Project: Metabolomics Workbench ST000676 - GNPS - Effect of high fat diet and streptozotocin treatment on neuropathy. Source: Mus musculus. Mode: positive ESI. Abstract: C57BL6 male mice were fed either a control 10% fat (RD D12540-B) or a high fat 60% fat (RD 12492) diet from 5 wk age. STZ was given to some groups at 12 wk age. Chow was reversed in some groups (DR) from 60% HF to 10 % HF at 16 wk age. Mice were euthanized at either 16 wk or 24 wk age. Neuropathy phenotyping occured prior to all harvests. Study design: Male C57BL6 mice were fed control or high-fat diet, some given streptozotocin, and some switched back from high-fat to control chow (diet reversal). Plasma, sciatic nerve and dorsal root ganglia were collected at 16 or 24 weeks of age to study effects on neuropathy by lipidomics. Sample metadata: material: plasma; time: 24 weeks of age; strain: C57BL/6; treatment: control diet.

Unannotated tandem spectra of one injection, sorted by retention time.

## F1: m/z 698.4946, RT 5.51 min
119.084 53
385.304 21
498.144 24
521.139 93
579.137 24
594.162 132
594.191 22
636.131 31
638.155 999
639.157 37
653.443 174
656.165 112
656.190 26
698.496 895

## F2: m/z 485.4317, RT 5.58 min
59.062 324
71.060 28
383.128 14
384.342 14
398.413 22
467.347 105
485.429 999

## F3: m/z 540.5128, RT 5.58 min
59.062 200
88.113 13
105.031 29
261.111 104
264.268 122
453.369 30
454.269 15
496.300 95
523.436 65
523.476 16
538.787 50
540.513 999

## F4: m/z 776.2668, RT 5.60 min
147.067 47
167.054 23
184.075 37
207.031 52
221.086 33
223.064 139
266.998 78
281.051 378
297.084 152
315.090 22
341.016 305
355.069 918
371.101 999
389.109 111
415.030 81
415.051 37
429.088 369
445.116 646
503.110 360
519.124 53
519.142 44
593.434 46
593.453 226
617.184 34
638.156 38
716.465 40
717.444 306
741.197 460

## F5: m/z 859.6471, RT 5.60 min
59.063 47
301.149 35
413.264 999
469.330 198
469.360 169
674.525 79
777.521 87
799.491 21

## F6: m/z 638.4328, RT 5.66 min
88.112 239
223.054 17
271.207 12
279.114 20
335.180 22
453.118 21
509.185 106
565.248 101
621.307 585
638.435 999

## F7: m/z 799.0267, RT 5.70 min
113.132 21
149.019 55
149.030 60
167.033 34
184.073 129
261.146 80
262.144 32
279.154 152
391.286 999
392.270 39
392.293 52
408.320 67

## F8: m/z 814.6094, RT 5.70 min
184.073 121
756.554 999
814.597 382

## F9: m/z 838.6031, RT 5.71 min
184.072 110
780.553 999
838.597 492

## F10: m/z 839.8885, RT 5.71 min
184.072 118
449.353 33
756.559 26
780.528 37
780.561 51
781.555 999
802.555 30

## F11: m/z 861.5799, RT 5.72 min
163.110 31
217.156 50
219.175 363
223.131 36
408.213 34
524.272 143
552.349 79
575.258 115
596.470 64
603.526 68
620.464 47
626.380 45
630.332 45
631.322 198
686.374 47
687.380 78
687.419 52
720.461 68
720.489 50
742.439 58
743.450 234
744.481 41
770.447 39
770.474 32
770.512 91
770.557 32
778.530 101
779.538 999
788.476 61
801.499 48
803.505 32
803.551 144
816.545 32
844.522 53
844.554 124
844.580 48

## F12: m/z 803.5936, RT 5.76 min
219.174 999
220.178 823
221.181 226
413.267 72
620.474 29
730.478 53
744.468 32
786.536 398
800.998 20

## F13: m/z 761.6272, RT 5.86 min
184.073 210
703.576 999
761.626 221

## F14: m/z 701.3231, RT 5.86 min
184.071 436
415.336 96
532.392 164
549.412 55
550.400 999
597.196 173
641.154 120
684.449 310
684.485 557
684.519 371

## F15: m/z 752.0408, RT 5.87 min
184.074 30
542.487 125
542.523 29
573.484 34
595.459 94
650.133 36
666.469 108
666.491 137
667.477 27
703.570 44
719.454 101
719.482 107
725.561 999
752.042 339

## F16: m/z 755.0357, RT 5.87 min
184.072 626
185.079 76
542.474 79
542.504 105
543.521 140
600.502 147
622.490 93
623.473 75
666.472 184
666.501 116
667.491 285
667.523 116
703.571 388
704.575 487
705.539 40
705.595 199
725.045 61
725.556 999
725.590 137
726.515 61
726.563 971
727.550 238
727.583 162
746.496 61
755.025 443

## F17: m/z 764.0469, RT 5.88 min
184.073 331
185.077 54
444.234 35
474.308 23
503.315 28
542.491 94
543.493 27
617.160 36
617.188 26
619.472 108
623.505 21
666.477 172
667.494 67
683.476 22
687.561 33
703.566 38
703.600 47
704.491 28
704.578 247
704.612 21
705.580 999
706.518 43
706.561 65
706.596 87
725.556 734
726.560 187
733.528 40
734.035 243
734.074 42
743.429 26
743.464 43
756.545 29
764.046 780

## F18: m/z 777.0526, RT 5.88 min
184.077 30
542.488 136
645.466 29
645.489 119
666.481 199
703.560 40
725.560 999
726.559 37
747.035 22
769.482 116
777.048 261

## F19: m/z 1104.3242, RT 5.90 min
666.450 14
666.475 32
666.495 11
667.477 35
667.513 21
668.489 19
703.555 15
703.577 56
725.557 532
726.564 366
726.608 15
727.548 57
727.573 47
727.613 22
778.537 103
779.549 64
779.574 43
802.511 18
804.532 26
806.584 16
807.564 16
828.579 16
1100.785 18
1104.327 999

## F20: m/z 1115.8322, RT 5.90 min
666.480 79
703.568 35
725.554 999
725.622 22
726.558 204
727.568 32
802.547 66
803.521 30
804.549 92
1084.820 39
1115.828 478

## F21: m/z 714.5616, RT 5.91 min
184.073 337
199.075 27
219.171 56
255.137 38
311.200 21
542.487 96
573.486 999
602.326 67
658.377 21
666.484 201
703.578 633
704.569 21

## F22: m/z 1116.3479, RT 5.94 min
666.475 66
666.512 47
704.574 17
725.560 815
726.564 83
726.603 30
745.473 22
782.533 18
782.571 22
804.543 235
804.579 47
805.535 41
828.545 18
828.580 18
1095.360 23
1116.339 999

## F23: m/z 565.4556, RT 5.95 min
59.062 64
59.069 37
120.994 58
121.004 21
193.010 106
194.018 60
290.194 65
362.211 18
489.392 501
548.341 67
548.399 591
548.433 100
565.454 999

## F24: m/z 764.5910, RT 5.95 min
184.073 122
579.533 41
617.180 21
623.504 40
706.538 999

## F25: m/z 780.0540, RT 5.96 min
184.072 999
478.333 52
574.491 143
595.467 245
596.435 44
596.480 663
597.475 73
617.148 44
618.197 237
719.457 168
720.469 447
720.506 80
721.471 48
755.533 66
756.562 82
761.578 66
778.040 67
778.541 197
780.050 156

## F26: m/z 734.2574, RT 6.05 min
125.001 22
184.073 999
185.076 282
186.077 114
616.178 125
674.217 41
732.213 32

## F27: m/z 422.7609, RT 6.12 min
86.097 24
163.016 22
231.065 21
295.192 40
367.195 999
419.251 99
422.765 403

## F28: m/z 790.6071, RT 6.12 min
184.073 162
369.352 326
404.388 131
649.523 44
732.557 999

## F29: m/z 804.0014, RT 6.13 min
123.093 32
184.074 687
185.078 78
219.173 199
413.267 483
414.272 59
414.293 39
599.503 24
621.465 36
621.490 108
745.486 341
745.520 26
779.544 268
782.571 852
783.571 999
784.551 206
784.562 81
784.584 188
784.616 27
801.031 82

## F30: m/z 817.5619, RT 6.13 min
184.073 176
645.487 151
759.578 22
769.481 174
806.572 999
807.578 90
808.577 21
809.584 21

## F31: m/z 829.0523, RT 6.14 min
146.981 55
513.236 27
623.504 125
624.504 52
645.486 999
646.491 557
769.481 971
770.482 791
829.053 329

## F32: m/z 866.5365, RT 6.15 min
184.072 80
807.573 137
808.578 999
828.553 25

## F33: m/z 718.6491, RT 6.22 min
86.097 29
124.999 68
184.072 999
185.075 474
700.584 176
716.302 85

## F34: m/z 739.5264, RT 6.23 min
556.506 562
680.499 999
737.220 25

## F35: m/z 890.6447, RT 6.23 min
184.072 74
629.542 24
630.552 165
759.583 34
832.585 999
890.639 227

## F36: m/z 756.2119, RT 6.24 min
184.072 999
185.085 30
567.531 52
697.468 32
697.491 134

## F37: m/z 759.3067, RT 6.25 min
86.098 35
125.000 86
184.073 999
184.962 27
185.075 294
496.339 27
497.343 28
757.152 108

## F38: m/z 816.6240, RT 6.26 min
184.074 124
758.571 999
816.623 211

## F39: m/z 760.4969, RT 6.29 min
86.097 28
124.999 72
184.072 999
185.075 558
186.077 316
497.342 26
498.347 21
758.152 134

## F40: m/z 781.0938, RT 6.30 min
146.981 144
184.072 127
575.504 262
576.509 115
597.485 836
598.485 517
721.477 999
722.479 667
758.563 168
759.576 150
760.574 115
761.591 30
779.052 39
